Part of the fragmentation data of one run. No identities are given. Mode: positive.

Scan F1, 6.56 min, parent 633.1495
80.913:3 221.102:2 301.047:3 305.157:2 355.058:3 356.060:2 357.056:5 358.056:2 630.487:2 631.305:3 631.452:3 631.502:3 631.566:3 633.148:100

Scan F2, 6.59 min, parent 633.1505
123.051:2 184.868:2 209.056:2 283.248:3 286.997:2 329.232:3 357.071:3 631.394:2 631.455:3 633.150:100

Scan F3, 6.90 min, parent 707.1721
158.939:2 184.867:1 223.043:2 226.938:1 284.999:1 300.052:1 309.121:2 311.292:1 342.999:1 357.049:1 360.027:1 361.010:1 495.249:2 607.388:2 703.593:2 704.373:1 705.336:1 705.382:2 705.453:2 705.555:2 707.171:100

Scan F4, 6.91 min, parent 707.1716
184.867:5 311.293:2 356.060:2 357.059:4 439.189:1 495.257:3 551.320:2 607.384:2 608.401:1 705.387:3 707.169:100

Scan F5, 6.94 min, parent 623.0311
125.964:4 269.921:4 289.928:7 290.915:5 309.940:5 331.943:11 351.951:9 352.936:4 353.945:6 393.963:24 413.970:15 415.965:15 455.982:19 457.980:5 475.990:20 477.985:37 478.981:5 540.004:100 541.005:8 558.015:31 623.031:88

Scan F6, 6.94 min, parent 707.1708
184.868:4 223.047:3 299.050:3 309.116:3 361.028:3 421.214:3 437.187:4 495.261:7 552.327:3 607.388:5 703.563:3 704.432:4 705.402:4 705.474:4 705.557:3 707.172:100

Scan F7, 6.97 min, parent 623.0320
269.921:5 287.935:4 289.929:8 290.915:5 329.948:4 331.943:11 351.951:12 352.938:4 353.946:5 393.962:23 395.960:4 413.971:13 415.966:14 455.982:21 457.976:6 475.989:26 477.984:40 478.984:5 540.004:100 541.007:9 558.017:29 623.032:98

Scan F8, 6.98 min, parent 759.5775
194.982:3 226.934:3 647.447:5 757.375:4 757.520:4 759.577:100

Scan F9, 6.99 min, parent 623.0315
125.964:4 269.922:5 287.934:4 289.930:7 309.941:4 329.947:6 331.942:13 333.938:5 351.951:11 373.957:6 391.966:5 393.963:24 413.970:15 415.966:16 455.983:20 457.981:6 475.988:25 477.985:43 540.003:100 541.007:10 558.015:35 623.032:79

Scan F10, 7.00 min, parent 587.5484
123.014:3 184.868:2 193.071:2 437.189:2 438.198:3 519.253:2 529.449:2 558.015:3 585.436:4 585.481:5 585.528:3 587.550:100

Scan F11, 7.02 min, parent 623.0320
125.965:7 287.934:5 289.931:5 290.915:6 329.946:5 331.942:16 351.951:12 353.946:7 373.954:6 393.963:30 395.960:6 413.971:16 415.966:18 455.980:21 457.980:8 475.987:26 477.986:41 540.004:100 541.006:14 558.015:33 559.020:5 623.032:94

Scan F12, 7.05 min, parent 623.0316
245.920:4 269.922:5 289.930:8 291.925:6 309.940:4 311.936:4 331.942:12 351.951:11 353.946:6 393.963:24 395.958:5 413.969:16 415.966:17 455.981:17 457.977:7 475.988:23 477.985:33 540.003:100 541.003:11 558.016:30 623.031:85

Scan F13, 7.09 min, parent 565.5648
281.283:9 282.265:82 283.268:28 284.282:12 299.293:11 309.313:15 310.298:100 311.296:20 312.306:6 327.328:20

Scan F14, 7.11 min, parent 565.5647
158.940:5 267.252:7 281.281:11 282.265:84 283.270:15 284.282:7 299.294:12 309.317:16 310.298:100 311.299:31 312.313:5 327.329:12 328.328:6 563.368:8 563.445:5

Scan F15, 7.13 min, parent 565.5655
158.939:5 281.284:19 282.265:95 283.269:26 284.280:8 299.292:19 300.299:6 309.316:8 310.298:100 311.298:25 312.308:7 327.324:19 328.329:5

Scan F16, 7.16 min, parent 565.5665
281.280:20 282.266:100 283.270:22 284.278:10 299.292:16 309.313:14 310.299:92 311.302:22 312.308:9 327.327:18 328.328:5 563.367:5 565.561:4

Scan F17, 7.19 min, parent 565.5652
281.281:13 282.266:90 283.267:21 284.283:5 299.293:27 309.314:18 310.299:100 311.301:26 312.309:7 327.326:23 328.327:7 563.370:4

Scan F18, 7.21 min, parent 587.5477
175.012:1 519.262:1 585.474:1 587.548:100

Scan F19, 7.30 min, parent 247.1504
107.031:8 124.060:100 125.062:6 148.062:19 165.091:16

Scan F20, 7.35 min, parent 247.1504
83.028:11 107.030:13 120.052:5 124.059:100 125.063:10 148.062:30 165.090:8

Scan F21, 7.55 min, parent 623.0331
204.955:5 226.935:5 269.923:7 289.929:11 331.939:8 333.944:6 349.957:6 351.951:9 353.946:5 393.962:20 395.962:6 413.967:12 415.966:13 455.983:24 457.979:9 475.991:19 477.983:35 540.004:100 541.012:15 558.019:28 621.418:7 623.031:96

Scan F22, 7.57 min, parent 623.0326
125.964:6 269.924:5 289.929:5 292.909:5 331.943:13 333.934:5 349.953:4 351.949:14 373.956:4 393.961:23 413.968:18 415.966:11 455.985:16 457.976:5 475.990:25 477.983:37 494.006:4 540.002:100 541.004:10 558.017:24 620.414:4 623.032:75

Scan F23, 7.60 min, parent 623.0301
235.112:5 245.920:5 289.931:8 309.938:7 331.946:14 333.939:6 349.959:5 351.951:11 393.963:25 395.954:5 413.968:13 415.965:16 455.982:18 457.979:9 475.986:16 477.983:34 540.003:100 541.004:8 558.015:35 559.013:7 620.456:6 623.031:86

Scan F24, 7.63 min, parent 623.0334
125.964:8 289.930:8 311.934:6 331.946:15 333.938:9 351.950:11 353.942:7 373.955:7 393.960:27 413.971:15 415.965:13 455.983:25 457.978:8 475.992:24 477.984:35 478.987:6 540.003:100 541.007:13 558.015:33 619.441:7 621.423:15 623.032:95

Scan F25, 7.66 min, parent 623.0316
226.935:6 269.921:6 287.942:7 311.936:5 331.944:15 351.948:8 353.941:9 354.934:7 373.958:7 393.960:28 413.967:15 415.967:12 455.982:18 457.978:12 475.992:19 477.984:34 540.002:100 541.005:10 558.014:43 559.020:6 621.411:8 623.031:85

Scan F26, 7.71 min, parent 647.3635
90.944:2 123.014:2 158.941:2 172.961:4 181.061:2 237.087:2 240.950:2 585.511:2 645.330:2 645.517:3 647.364:100

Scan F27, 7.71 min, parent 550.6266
158.943:2 172.956:3 175.014:2 183.126:2 229.138:2 270.232:2 298.336:2 299.340:4 307.140:1 309.154:2 321.125:1 381.184:2 481.260:1 489.312:2 491.338:1 547.263:1 547.452:2 550.626:100

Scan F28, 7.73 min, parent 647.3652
90.945:2 172.958:2 181.063:2 184.872:1 195.046:1 205.026:1 205.062:1 226.934:2 237.094:1 405.268:1 519.255:1 643.515:1 644.540:2 645.331:2 645.430:1 645.500:3 645.554:3 647.364:100

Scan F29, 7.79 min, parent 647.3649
90.944:2 132.962:1 158.940:1 172.959:1 176.989:2 226.930:2 240.947:2 543.476:1 608.415:4 609.427:1 644.604:1 645.410:1 645.450:2 645.496:1 645.565:2 647.364:100

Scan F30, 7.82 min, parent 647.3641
132.959:4 158.942:7 191.008:6 200.931:4 226.933:5 237.094:3 265.089:4 343.213:4 529.353:4 585.517:4 608.421:17 609.421:6 629.090:5 644.416:5 644.518:3 645.344:4 645.479:5 645.505:6 647.363:100

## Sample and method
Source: Staphylococcus sp.
Instrument: impact HD
Study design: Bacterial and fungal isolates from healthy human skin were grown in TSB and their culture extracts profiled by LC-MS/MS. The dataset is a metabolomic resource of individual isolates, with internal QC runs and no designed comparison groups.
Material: culture extract of skin isolate
Setting: human skin isolate
Medium: TSB
Extract: SPE HLB, 100% MeOH elution
Data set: Human Skin Microbiome Isolates
MassIVE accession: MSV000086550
